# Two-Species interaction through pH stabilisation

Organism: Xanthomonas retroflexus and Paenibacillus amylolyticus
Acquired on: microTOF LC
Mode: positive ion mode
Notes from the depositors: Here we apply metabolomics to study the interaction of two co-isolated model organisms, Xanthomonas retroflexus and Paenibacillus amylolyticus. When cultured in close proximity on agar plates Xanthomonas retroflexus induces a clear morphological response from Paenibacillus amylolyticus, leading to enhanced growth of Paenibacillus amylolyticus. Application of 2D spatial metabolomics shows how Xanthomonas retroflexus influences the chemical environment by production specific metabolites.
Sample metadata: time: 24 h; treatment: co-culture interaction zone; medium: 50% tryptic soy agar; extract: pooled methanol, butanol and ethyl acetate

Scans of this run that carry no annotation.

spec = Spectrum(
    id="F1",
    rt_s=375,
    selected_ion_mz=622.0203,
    ions=[(125.9919, 11), (287.9518, 10), (289.9453, 9), (291.9454, 10), (311.9484, 8), (331.9559, 14), (333.9492, 13), (351.9617, 10), (371.9690, 8), (393.9727, 23), (413.9767, 19), (415.9764, 20), (455.9894, 23), (475.9958, 23), (477.9907, 32), (540.0062, 100), (541.0085, 21), (558.0179, 29)]
)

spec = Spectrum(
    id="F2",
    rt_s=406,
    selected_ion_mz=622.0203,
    ions=[(289.9444, 4), (290.9305, 2), (331.9578, 3), (351.9597, 2), (393.9708, 5), (413.9747, 2), (415.9730, 2), (455.9892, 4), (475.9872, 3), (477.9885, 5), (540.0062, 14), (558.0175, 5), (622.0284, 100)]
)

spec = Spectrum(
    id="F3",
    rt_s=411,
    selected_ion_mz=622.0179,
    ions=[(245.9356, 14), (287.9514, 14), (289.9471, 11), (290.9331, 17), (329.9575, 11), (331.9576, 27), (351.9602, 17), (373.9616, 11), (393.9744, 28), (413.9772, 30), (415.9749, 12), (455.9842, 23), (457.9817, 15), (475.9937, 33), (477.9921, 39), (540.0076, 100), (541.0123, 25), (558.0195, 41)]
)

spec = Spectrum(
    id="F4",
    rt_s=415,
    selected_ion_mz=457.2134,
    ions=[(116.0734, 34), (158.0836, 30), (354.3305, 7), (380.3172, 49), (381.3190, 9), (398.3292, 100), (399.3340, 20)]
)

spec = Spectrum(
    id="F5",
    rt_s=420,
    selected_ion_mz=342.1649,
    ions=[(167.0883, 33), (168.0925, 6), (177.0740, 10), (178.0820, 14), (179.0877, 19), (194.0761, 6), (195.0837, 46), (196.0824, 12), (205.0743, 16), (223.0783, 100), (224.0799, 21), (233.0624, 18), (251.0747, 18), (252.0776, 4)]
)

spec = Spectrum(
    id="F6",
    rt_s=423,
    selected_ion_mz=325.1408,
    ions=[(105.0368, 6), (145.0345, 6), (152.0636, 17), (165.0742, 20), (166.0786, 18), (167.0890, 100), (168.0908, 17), (176.0648, 8), (177.0723, 39), (178.0806, 60), (179.0868, 40), (180.0915, 11), (194.0752, 19), (195.0835, 91), (196.0869, 19), (205.0707, 92), (206.0751, 10), (223.0803, 76), (224.0830, 12), (233.0667, 25), (234.0679, 5)]
)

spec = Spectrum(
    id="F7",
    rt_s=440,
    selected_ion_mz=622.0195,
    ions=[(229.9227, 2), (247.9397, 2), (269.9416, 2), (289.9460, 3), (331.9543, 4), (333.9507, 2), (351.9603, 3), (393.9760, 5), (413.9732, 3), (415.9769, 2), (455.9883, 5), (475.9948, 3), (477.9882, 8), (540.0052, 15), (558.0164, 4), (622.0273, 100)]
)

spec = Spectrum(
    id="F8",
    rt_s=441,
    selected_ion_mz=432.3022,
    ions=[(119.0860, 5), (172.1134, 19), (200.1084, 13), (218.1201, 48), (219.1205, 7), (246.1171, 8), (386.3069, 100), (387.3093, 28), (388.3132, 4)]
)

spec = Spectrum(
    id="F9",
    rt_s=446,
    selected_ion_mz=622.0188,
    ions=[(245.9395, 13), (269.9410, 11), (311.9490, 14), (331.9515, 12), (393.9705, 35), (413.9787, 23), (415.9768, 15), (455.9929, 20), (475.9966, 15), (477.9904, 37), (540.0053, 100), (541.0106, 16), (558.0176, 33)]
)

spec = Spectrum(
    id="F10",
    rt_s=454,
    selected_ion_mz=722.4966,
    ions=[(121.0686, 10), (133.0899, 14), (135.0858, 5), (147.0842, 11), (163.1114, 8), (165.0934, 7), (177.1136, 16), (209.1190, 6), (235.1380, 5), (247.2079, 99), (248.2106, 17), (273.2229, 12), (274.2253, 5), (289.2510, 5), (291.2340, 100), (292.2366, 24), (335.2582, 12)]
)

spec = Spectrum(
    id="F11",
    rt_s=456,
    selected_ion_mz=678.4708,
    ions=[(121.0686, 12), (133.0878, 16), (135.0812, 6), (147.0824, 8), (149.0998, 5), (165.0910, 8), (177.1144, 9), (191.1132, 5), (209.1169, 13), (221.1402, 4), (247.2078, 77), (248.2117, 13), (273.2225, 9), (289.2520, 6), (291.2327, 100), (292.2359, 20), (335.2567, 7)]
)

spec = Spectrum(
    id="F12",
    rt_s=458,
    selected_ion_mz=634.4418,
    ions=[(121.0693, 7), (133.0871, 7), (147.0827, 8), (165.0939, 13), (177.1136, 10), (209.1200, 9), (247.2079, 81), (248.2113, 18), (273.2248, 6), (291.2339, 100), (292.2390, 17), (335.2536, 4)]
)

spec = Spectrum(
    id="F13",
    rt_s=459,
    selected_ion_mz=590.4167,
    ions=[(121.0683, 19), (133.0854, 7), (135.0828, 6), (147.0834, 10), (149.0991, 5), (163.1174, 5), (165.0948, 17), (177.1170, 5), (209.1174, 13), (247.2083, 100), (248.2112, 23), (273.2224, 6), (289.2464, 5), (291.2327, 96), (292.2387, 21), (335.2606, 7)]
)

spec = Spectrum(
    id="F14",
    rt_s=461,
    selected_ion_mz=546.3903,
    ions=[(121.0673, 23), (133.0890, 7), (147.0824, 10), (163.1134, 4), (165.0923, 19), (177.1158, 8), (209.1202, 10), (219.1778, 4), (247.2069, 100), (248.2122, 12), (291.2328, 66), (292.2377, 19), (315.1848, 4), (403.2333, 5)]
)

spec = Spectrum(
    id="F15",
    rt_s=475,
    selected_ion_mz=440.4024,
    ions=[(102.0948, 5), (283.2648, 75), (284.2666, 14), (300.2928, 14), (340.3221, 100), (341.3262, 23), (440.4087, 22)]
)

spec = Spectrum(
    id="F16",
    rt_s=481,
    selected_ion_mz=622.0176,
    ions=[(290.9250, 14), (297.2442, 19), (331.9554, 22), (351.9600, 12), (393.9758, 24), (413.9807, 18), (415.9702, 14), (455.9875, 27), (475.9930, 27), (477.9890, 55), (540.0044, 100), (541.0096, 12), (558.0124, 35)]
)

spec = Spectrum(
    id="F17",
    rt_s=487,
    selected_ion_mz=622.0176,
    ions=[(269.9393, 13), (289.9458, 18), (331.9529, 17), (393.9697, 25), (413.9780, 35), (415.9818, 14), (455.9824, 30), (475.9949, 33), (477.9883, 49), (540.0078, 100), (558.0217, 29)]
)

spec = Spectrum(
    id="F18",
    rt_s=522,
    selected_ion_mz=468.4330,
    ions=[(102.0923, 5), (311.2961, 66), (312.3010, 13), (328.3217, 14), (368.3541, 100), (369.3572, 25)]
)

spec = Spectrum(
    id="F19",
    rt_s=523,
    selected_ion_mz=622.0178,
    ions=[(269.9378, 18), (289.9455, 14), (290.9306, 15), (351.9653, 15), (393.9728, 18), (413.9732, 19), (455.9870, 15), (475.9915, 34), (477.9908, 46), (540.0051, 100), (558.0195, 32)]
)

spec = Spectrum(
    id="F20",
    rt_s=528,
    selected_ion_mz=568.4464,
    ions=[(102.0934, 4), (123.1202, 5), (311.2959, 30), (312.2996, 8), (368.3542, 100), (369.3567, 19), (394.3682, 7)]
)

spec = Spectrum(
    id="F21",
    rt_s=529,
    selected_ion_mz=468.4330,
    ions=[(102.0929, 5), (311.2969, 68), (312.2991, 9), (328.3214, 15), (329.3252, 5), (368.3543, 100), (369.3576, 25)]
)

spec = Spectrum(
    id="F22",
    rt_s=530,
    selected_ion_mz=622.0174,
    ions=[(269.9348, 16), (289.9490, 20), (331.9563, 27), (351.9704, 14), (391.9718, 16), (393.9741, 29), (413.9744, 24), (415.9759, 17), (455.9837, 21), (475.9951, 23), (477.9879, 47), (540.0071, 100), (541.0048, 19), (558.0154, 29)]
)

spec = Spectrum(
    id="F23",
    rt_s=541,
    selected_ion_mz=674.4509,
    ions=[(163.1130, 11), (205.1218, 4), (219.1741, 14), (259.1706, 18), (267.1242, 100), (268.1276, 11), (323.1858, 80), (324.1892, 16), (379.2470, 8), (415.1764, 28), (416.1770, 7), (433.1833, 19), (471.2371, 17), (472.2386, 5), (527.2999, 18), (528.3027, 6)]
)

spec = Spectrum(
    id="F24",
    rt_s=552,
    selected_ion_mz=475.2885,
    ions=[(251.0490, 96), (252.0537, 9), (307.1106, 100), (308.1144, 15), (363.1730, 59), (364.1771, 12)]
)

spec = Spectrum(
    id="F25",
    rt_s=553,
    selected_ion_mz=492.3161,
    ions=[(251.0485, 48), (252.0477, 7), (307.1101, 65), (308.1151, 10), (363.1732, 100), (364.1770, 22), (365.1790, 4), (419.2352, 12)]
)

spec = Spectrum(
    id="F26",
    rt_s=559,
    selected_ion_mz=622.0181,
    ions=[(219.1772, 27), (269.9355, 21), (289.9482, 28), (331.9539, 20), (363.2659, 23), (393.9720, 32), (455.9905, 20), (475.9941, 35), (477.9867, 54), (540.0070, 100), (558.0121, 47)]
)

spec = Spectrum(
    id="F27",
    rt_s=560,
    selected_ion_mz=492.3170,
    ions=[(251.0491, 43), (252.0499, 5), (307.1105, 67), (308.1164, 10), (363.1738, 100), (364.1782, 17), (419.2349, 12)]
)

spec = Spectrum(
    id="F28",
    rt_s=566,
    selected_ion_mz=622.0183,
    ions=[(289.9446, 23), (331.9540, 29), (333.9539, 17), (351.9634, 20), (393.9701, 41), (415.9745, 25), (455.9904, 24), (475.9938, 34), (477.9864, 43), (540.0060, 100), (558.0168, 29)]
)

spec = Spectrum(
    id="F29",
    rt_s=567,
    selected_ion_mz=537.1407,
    ions=[(307.1117, 7), (363.1735, 12), (441.2166, 19), (497.2797, 100), (498.2816, 21)]
)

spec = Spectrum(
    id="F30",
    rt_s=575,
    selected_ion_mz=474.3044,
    ions=[(250.0652, 47), (251.0513, 30), (252.0539, 5), (306.1266, 66), (307.1162, 31), (308.1141, 5), (362.1874, 100), (363.1844, 45), (364.1784, 6), (418.2526, 10)]
)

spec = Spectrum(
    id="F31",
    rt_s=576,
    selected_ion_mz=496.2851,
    ions=[(251.0597, 42), (307.1238, 45), (362.1908, 38), (363.1851, 100), (364.1853, 99), (396.3844, 46), (397.3885, 36), (419.2461, 46)]
)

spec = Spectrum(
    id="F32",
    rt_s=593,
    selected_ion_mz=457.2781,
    ions=[(233.1580, 4), (289.1007, 18), (290.1052, 5), (345.1620, 54), (346.1652, 16), (401.2227, 100), (402.2265, 26), (403.2303, 5)]
)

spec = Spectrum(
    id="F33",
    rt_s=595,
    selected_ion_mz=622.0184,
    ions=[(290.9268, 5), (331.9589, 4), (393.9761, 5), (413.9702, 6), (415.9744, 4), (475.9951, 6), (477.9853, 11), (540.0040, 18), (558.0145, 11), (622.0270, 100)]
)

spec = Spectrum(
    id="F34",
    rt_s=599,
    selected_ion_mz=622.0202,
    ions=[(287.9510, 4), (329.9572, 4), (331.9555, 4), (393.9719, 8), (395.9661, 3), (415.9796, 3), (455.9865, 3), (475.9859, 4), (477.9854, 7), (540.0055, 19), (558.0165, 6), (622.0278, 100)]
)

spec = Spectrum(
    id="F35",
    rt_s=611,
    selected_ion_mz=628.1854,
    ions=[(207.0343, 8), (219.1038, 6), (223.0658, 43), (224.0647, 6), (225.0461, 30), (226.0486, 5), (267.0013, 19), (281.0521, 19), (282.0517, 6), (285.0110, 38), (286.0115, 10), (287.0116, 5), (299.0624, 45), (300.0646, 11), (341.0184, 10), (355.0706, 100), (356.0722, 29), (357.0699, 17), (359.0300, 22), (360.0304, 6), (361.0271, 5), (371.1023, 6)]
)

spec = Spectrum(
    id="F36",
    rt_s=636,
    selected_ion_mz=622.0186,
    ions=[(163.1140, 4), (219.1740, 6), (331.9593, 4), (393.9706, 4), (397.2728, 5), (455.9867, 5), (465.2151, 11), (466.2228, 4), (475.9898, 7), (477.9910, 8), (521.2842, 7), (522.2896, 4), (540.0067, 15), (541.0133, 4), (558.0186, 5), (577.3286, 4), (619.3898, 4), (622.0275, 100)]
)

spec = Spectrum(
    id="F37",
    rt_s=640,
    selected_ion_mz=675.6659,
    ions=[(170.1548, 6), (195.1750, 5), (198.1864, 5), (212.2068, 5), (237.2185, 5), (240.2358, 5), (254.2481, 6), (268.2662, 5), (303.3053, 27), (304.3078, 6), (321.3156, 24), (322.3171, 8), (338.3423, 100), (339.3448, 31), (340.3499, 5), (535.4728, 10), (536.4714, 5), (537.4914, 4)]
)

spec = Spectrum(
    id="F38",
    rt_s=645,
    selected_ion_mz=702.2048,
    ions=[(207.0345, 8), (223.0662, 37), (224.0656, 5), (225.0470, 21), (267.0022, 17), (281.0532, 23), (282.0527, 6), (285.0114, 32), (286.0118, 7), (297.0832, 6), (299.0634, 46), (300.0650, 9), (301.0619, 6), (341.0190, 18), (342.0191, 5), (355.0718, 100), (356.0719, 28), (357.0690, 15), (359.0301, 32), (360.0303, 10), (371.1023, 8), (429.0882, 11)]
)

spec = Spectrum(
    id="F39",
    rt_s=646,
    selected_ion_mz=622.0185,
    ions=[(331.9590, 19), (351.9642, 26), (393.9744, 38), (413.9805, 15), (415.9745, 20), (455.9912, 29), (475.9987, 23), (477.9855, 37), (540.0068, 100), (558.0189, 29)]
)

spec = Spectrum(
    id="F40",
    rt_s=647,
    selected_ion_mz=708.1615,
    ions=[(223.0658, 35), (224.0658, 19), (225.0543, 33), (227.0429, 15), (267.0035, 17), (283.0501, 21), (285.0131, 19), (286.0089, 17), (287.0112, 26), (299.0641, 29), (300.0643, 29), (301.0619, 36), (343.0178, 21), (355.0693, 49), (356.0725, 53), (357.0686, 100), (358.0686, 47), (359.0497, 18), (360.0357, 21), (361.0254, 30), (362.0274, 25), (708.1715, 66)]
)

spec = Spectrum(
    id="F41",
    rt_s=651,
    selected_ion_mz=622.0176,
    ions=[(289.9477, 20), (331.9593, 12), (351.9666, 14), (393.9739, 15), (413.9823, 16), (415.9673, 22), (455.9904, 18), (475.9895, 21), (477.9914, 39), (540.0065, 100), (541.0071, 12), (558.0196, 30)]
)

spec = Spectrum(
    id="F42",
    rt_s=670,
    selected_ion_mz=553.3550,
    ions=[(364.1791, 6), (369.2101, 4), (441.2161, 20), (442.2162, 8), (497.2780, 100), (498.2796, 39), (499.2877, 5), (550.6255, 6), (551.3811, 6)]
)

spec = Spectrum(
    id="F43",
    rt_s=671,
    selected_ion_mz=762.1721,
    ions=[(149.0475, 27), (223.0657, 57), (225.0459, 31), (239.0960, 23), (281.0533, 35), (285.0110, 21), (299.0622, 68), (355.0701, 82), (356.0710, 28), (359.0298, 27), (400.9842, 100), (401.9854, 32), (402.9817, 21), (415.0373, 49), (416.0361, 20), (418.9948, 94), (419.9942, 32), (420.9938, 19), (475.0020, 52), (476.0034, 24), (489.0542, 50), (490.0566, 27)]
)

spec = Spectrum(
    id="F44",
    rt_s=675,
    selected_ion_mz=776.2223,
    ions=[(223.0660, 22), (225.0466, 11), (267.0013, 8), (281.0536, 15), (282.0553, 4), (285.0101, 16), (297.0835, 5), (299.0631, 33), (300.0647, 9), (341.0182, 14), (355.0709, 100), (356.0717, 28), (357.0703, 13), (359.0293, 28), (360.0299, 8), (361.0273, 4), (371.1024, 14), (372.1028, 5), (429.0876, 14), (430.0872, 4)]
)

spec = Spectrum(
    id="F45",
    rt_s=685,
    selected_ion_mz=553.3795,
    ions=[(263.1988, 6), (313.1818, 100), (314.1837, 15), (315.1806, 5)]
)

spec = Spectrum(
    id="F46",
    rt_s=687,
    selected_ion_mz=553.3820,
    ions=[(263.2010, 6), (312.1741, 5), (313.1823, 100), (314.1841, 19), (315.1781, 6), (553.3898, 12)]
)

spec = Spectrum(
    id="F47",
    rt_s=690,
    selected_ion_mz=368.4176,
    ions=[(130.1621, 27), (256.2664, 40), (312.3274, 100), (313.3301, 24)]
)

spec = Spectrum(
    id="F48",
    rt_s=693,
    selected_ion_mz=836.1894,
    ions=[(149.0474, 14), (167.0573, 15), (221.0844, 19), (223.0656, 33), (225.0477, 17), (239.0980, 21), (281.0523, 20), (285.0130, 16), (299.0624, 48), (341.0176, 21), (355.0713, 100), (356.0713, 26), (359.0311, 42), (400.9858, 47), (415.0358, 29), (418.9949, 55), (475.0025, 81), (476.0056, 34), (477.0001, 18), (489.0550, 27), (490.0570, 18), (563.0750, 20)]
)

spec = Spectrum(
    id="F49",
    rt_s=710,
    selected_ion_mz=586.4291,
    ions=[(306.1283, 5), (362.1888, 11), (418.2524, 30), (419.2532, 8), (474.3130, 100), (475.3161, 29), (530.3760, 27), (531.3796, 10)]
)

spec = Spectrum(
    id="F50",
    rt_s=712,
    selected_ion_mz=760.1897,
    ions=[(207.0353, 8), (223.0669, 53), (224.0670, 12), (225.0459, 32), (226.0473, 5), (267.0005, 12), (281.0528, 22), (282.0540, 5), (285.0113, 27), (286.0144, 6), (297.0824, 5), (299.0635, 54), (300.0637, 16), (301.0599, 7), (341.0198, 6), (355.0704, 100), (356.0724, 30), (357.0688, 15), (359.0290, 12), (371.1022, 12), (373.0876, 5), (429.0894, 11)]
)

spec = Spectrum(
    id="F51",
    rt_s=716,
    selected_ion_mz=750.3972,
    ions=[(693.3427, 6), (709.3809, 100), (710.3861, 52), (711.3799, 44), (712.3832, 14)]
)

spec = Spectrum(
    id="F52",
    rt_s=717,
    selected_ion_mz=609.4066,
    ions=[(369.2040, 100), (441.2275, 88), (479.2780, 42)]
)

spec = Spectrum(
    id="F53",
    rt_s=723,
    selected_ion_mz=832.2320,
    ions=[(167.0567, 9), (221.0849, 30), (222.0878, 8), (225.0434, 14), (239.0968, 38), (240.0982, 12), (267.0006, 12), (281.0526, 25), (282.0490, 8), (285.0123, 18), (299.0621, 45), (300.0637, 12), (301.0627, 9), (341.0169, 17), (344.9785, 8), (355.0706, 100), (356.0698, 33), (357.0704, 12), (359.0295, 26), (415.0369, 21), (418.9885, 7), (429.0900, 9)]
)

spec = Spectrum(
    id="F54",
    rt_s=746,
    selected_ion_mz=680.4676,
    ions=[(383.1412, 19), (384.1429, 5), (439.2026, 41), (440.2009, 10), (495.2635, 100), (496.2663, 32), (497.2739, 5), (551.3270, 98), (552.3328, 39), (553.3301, 7), (607.3925, 52), (608.3913, 24), (663.4588, 18), (664.4578, 7)]
)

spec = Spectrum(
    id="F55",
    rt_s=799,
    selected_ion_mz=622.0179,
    ions=[(125.9946, 6), (186.9657, 8), (247.9321, 8), (287.9475, 9), (289.9434, 10), (290.9314, 10), (329.9539, 8), (331.9555, 14), (333.9516, 7), (351.9608, 14), (352.9441, 8), (373.9672, 8), (393.9703, 25), (413.9772, 19), (415.9710, 14), (455.9863, 16), (457.9807, 10), (475.9910, 24), (477.9874, 41), (540.0056, 100), (541.0073, 8), (558.0173, 31)]
)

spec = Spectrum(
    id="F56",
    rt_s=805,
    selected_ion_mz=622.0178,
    ions=[(245.9380, 8), (247.9364, 8), (267.9395, 6), (274.9371, 8), (287.9507, 13), (289.9474, 11), (290.9304, 8), (311.9497, 10), (329.9604, 6), (331.9534, 21), (349.9659, 7), (351.9612, 12), (353.9562, 8), (393.9704, 26), (413.9755, 14), (415.9735, 15), (455.9905, 17), (475.9966, 18), (477.9916, 45), (540.0049, 100), (541.0054, 16), (558.0159, 28)]
)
